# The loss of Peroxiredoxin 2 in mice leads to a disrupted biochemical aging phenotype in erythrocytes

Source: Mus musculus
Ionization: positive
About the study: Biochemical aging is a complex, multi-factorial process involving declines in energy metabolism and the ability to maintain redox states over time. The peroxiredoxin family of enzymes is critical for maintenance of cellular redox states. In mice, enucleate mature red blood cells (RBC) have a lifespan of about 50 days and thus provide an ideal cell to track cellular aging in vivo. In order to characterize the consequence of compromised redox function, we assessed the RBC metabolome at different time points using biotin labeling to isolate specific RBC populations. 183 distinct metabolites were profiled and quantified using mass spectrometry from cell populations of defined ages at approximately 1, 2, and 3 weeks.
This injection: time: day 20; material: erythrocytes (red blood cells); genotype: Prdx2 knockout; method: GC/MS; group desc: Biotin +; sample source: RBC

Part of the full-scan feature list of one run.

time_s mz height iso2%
583 200.3 8.9e4 -
583 113.1 8.6e4 -
583 90.1 8.2e4 -
583 114.0 8.1e4 -
583 135.2 8.1e4 -
583 66.1 8.0e4 -
583 88.1 7.9e4 -
583 157.0 7.9e4 -
583 87.1 7.7e4 -
583 110.3 7.6e4 -
583 285.3 7.2e4 -
583 149.1 7.2e4 -
583 91.1 7.0e4 -
583 173.0 6.2e4 -
583 158.1 5.9e4 -
583 54.1 2.5e5 -
583 79.0 1.4e5 -
583 148.2 9.4e4 -
584 387.3 7.8e4 -
584 191.2 6.1e4 -
584 315.2 1.4e5 -
584 358.1 1.2e5 -
584 71.5 8.4e4 -
584 218.2 7.2e4 -
584 359.1 6.5e4 -
584 211.1 1.0e5 -
584 103.1 6.8e4 -
584 316.3 6.6e4 -
585 221.2 6.0e4 -
586 193.1 6.2e4 -
587 131.1 7.2e4 -
588 281.1 1.1e5 -
588 299.0 1.1e5 -
588 72.3 1.9e5 -
588 221.0 1.3e5 -
588 341.1 7.7e4 -
588 191.2 6.9e4 -
588 356.2 6.0e4 -
589 209.1 1.3e5 -
589 190.8 6.8e4 -
589 146.6 1.5e5 -
589 193.3 6.9e4 -
589 269.1 1.3e5 -
590 254.1 2.2e5 -
590 331.1 2.2e5 -
590 149.1 1.6e5 -
590 255.1 1.1e5 -
590 332.2 9.7e4 -
590 270.1 6.7e4 -
590 238.9 6.4e4 -
590 346.2 6.0e4 -
590 119.2 5.9e4 -
590 252.4 1.7e5 -
590 91.1 6.0e4 -
590 135.0 5.9e4 -
590 74.1 2.0e5 -
590 245.2 1.9e5 -
590 126.2 1.7e5 -
590 154.2 1.5e5 -
590 128.0 1.1e5 -
590 130.6 7.9e4 -
590 131.2 9.0e4 -
590 129.1 8.9e4 -
590 59.1 6.8e4 -
590 203.0 6.7e4 -
590 145.2 6.7e4 -
591 72.1 1.5e5 -
591 217.1 7.9e4 -
591 56.1 6.0e4 -
591 128.8 6.0e4 -
591 300.2 9.7e4 -
591 267.3 6.5e4 -
591 369.1 5.8e4 -
591 315.2 1.9e5 13
591 299.2 1.4e5 -
592 96.1 7.8e4 -
592 128.7 5.8e4 -
593 134.2 5.8e4 -
594 281.0 1.2e5 -
594 69.1 8.1e4 -
594 282.2 7.9e4 -
594 429.1 2.1e5 -
594 281.2 1.9e5 -
594 355.1 1.6e5 24
594 401.2 7.8e4 -
594 148.1 7.2e4 -
594 221.2 2.5e5 -
594 74.1 1.2e5 -
594 72.2 1.1e5 -
594 431.2 8.0e4 -
594 267.2 5.8e4 -
595 222.2 7.3e4 -
595 341.1 7.2e4 -
596 93.1 6.1e4 -
596 148.2 6.2e4 -
597 208.1 1.5e5 -
597 191.1 7.8e4 -
598 312.2 9.4e4 -
598 206.3 8.9e4 -
598 194.2 7.9e4 -
598 237.0 7.9e4 -
601 281.1 1.3e5 -
601 341.0 1.1e5 -
601 314.2 9.9e4 -
601 415.2 9.7e4 -
601 69.2 6.9e4 -
601 116.1 2.0e5 -
601 459.2 1.6e5 -
601 297.8 1.4e5 -
601 134.0 1.3e5 -
601 129.3 1.2e5 -
601 196.1 1.2e5 -
601 55.1 1.2e5 -
601 285.2 1.1e5 -
601 143.9 1.1e5 -
601 135.1 1.1e5 -
601 460.3 9.5e4 -
601 63.1 8.8e4 -
601 329.0 8.0e4 -
601 195.0 7.7e4 -
601 189.2 7.3e4 -
601 205.1 6.9e4 -
601 342.2 6.6e4 -
601 355.3 6.2e4 -
602 77.1 2.7e5 -
602 117.1 2.7e5 -
602 214.1 2.3e5 -
602 89.0 2.3e5 -
602 191.1 2.0e5 -
602 124.5 2.0e5 -
602 102.1 1.8e5 -
602 328.2 1.8e5 -
602 223.1 1.8e5 -
602 160.2 1.7e5 -
602 115.1 1.6e5 -
602 174.2 1.6e5 -
602 143.1 1.6e5 -
602 91.2 1.6e5 -
602 57.2 1.5e5 -
602 71.2 1.4e5 -
602 209.1 1.3e5 -
602 161.1 1.3e5 -
602 86.1 1.3e5 -
602 330.1 1.3e5 -
602 90.1 1.2e5 -
602 193.1 1.2e5 -
602 222.2 1.2e5 -
602 61.1 1.1e5 -
602 175.1 1.1e5 -
602 176.1 1.1e5 -
602 128.0 1.0e5 -
602 169.0 9.9e4 -
602 93.0 9.5e4 -
602 204.1 9.4e4 -
602 60.1 8.2e4 -
602 98.2 7.7e4 -
602 86.8 7.7e4 -
602 198.1 7.1e4 -
602 104.0 6.9e4 -
602 137.0 6.6e4 -
602 159.0 6.3e4 -
602 85.2 6.2e4 -
602 66.1 6.1e4 -
602 155.2 6.0e4 -
602 206.7 2.5e5 -
602 145.2 2.4e5 -
602 91.1 1.8e5 -
602 238.0 1.5e5 -
602 163.1 1.4e5 -
602 144.3 1.3e5 -
602 118.1 1.2e5 -
602 192.2 1.1e5 -
602 119.1 9.9e4 -
602 327.2 9.7e4 -
602 62.9 8.7e4 -
602 70.2 8.4e4 -
602 190.3 7.2e4 -
602 240.2 6.9e4 -
602 177.1 6.5e4 -
602 60.8 6.4e4 -
602 64.9 6.1e4 -
602 105.0 5.8e4 -
602 96.0 9.9e4 -
602 223.7 9.2e4 -
602 90.4 6.9e4 -
604 265.1 1.4e5 -
604 72.0 9.2e4 -
605 190.7 6.8e4 -
605 206.3 1.1e5 -
606 281.3 8.1e4 -
606 257.1 2.4e5 15
606 229.2 1.1e5 -
606 361.2 8.0e4 -
607 72.0 9.7e4 -
607 241.3 9.5e4 -
607 102.1 6.4e4 -
607 174.3 1.9e5 -
607 173.5 1.2e5 -
607 146.2 9.1e4 -
607 74.1 1.0e5 -
